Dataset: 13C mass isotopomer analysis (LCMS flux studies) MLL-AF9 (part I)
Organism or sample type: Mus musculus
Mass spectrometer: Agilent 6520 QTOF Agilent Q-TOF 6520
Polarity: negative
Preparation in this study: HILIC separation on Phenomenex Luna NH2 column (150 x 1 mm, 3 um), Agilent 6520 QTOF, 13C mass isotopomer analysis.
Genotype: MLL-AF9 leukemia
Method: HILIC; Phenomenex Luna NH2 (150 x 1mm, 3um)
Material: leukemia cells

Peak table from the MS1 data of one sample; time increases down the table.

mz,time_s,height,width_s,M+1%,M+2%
345.088,967,3.4e3,18,-,-
1015.444,967,2.4e3,9,47,-
132.867,967,1.9e3,37,-,-
529.284,967,1.9e3,19,-,-
271.155,967,1.7e3,25,-,-
472.245,967,1.7e3,21,-,-
423.093,967,1.5e3,12,-,-
372.133,967,1.5e3,22,-,-
486.248,967,1.5e3,33,-,-
229.008,967,1.4e3,10,-,-
208.933,968,4.4e3,24,-,-
442.133,968,4.0e3,20,-,-
331.101,968,2.0e3,16,-,-
806.846,968,1.7e3,9,84,-
192.957,968,1.5e3,74,-,-
197.808,968,1.5e3,18,-,-
288.067,968,1.5e3,19,-,-
318.074,968,1.4e3,11,-,-
507.218,968,1.3e3,10,63,-
197.806,969,1.6e3,59,-,-
806.835,969,1.4e3,7,99,-
732.341,970,2.4e3,9,48,-
763.294,970,2.4e3,9,-,-
331.918,970,2.2e3,23,-,-
717.319,970,1.9e3,7,-,-
134.863,970,1.9e3,9,-,-
214.914,970,1.3e3,22,-,-
956.965,970,1.3e3,15,-,-
259.920,971,4.9e3,20,-,-
272.087,971,4.8e3,12,16,-
305.567,971,4.0e3,11,-,-
336.897,971,1.9e3,23,-,-
631.291,971,1.5e3,12,-,-
389.124,971,1.3e3,10,-,-
649.095,972,4.6e3,8,26,21
304.062,972,2.1e3,18,-,-
636.251,972,1.9e3,9,-,-
718.304,972,1.3e3,6,47,-
633.127,973,5.6e3,9,23,16
232.924,973,4.4e3,23,-,-
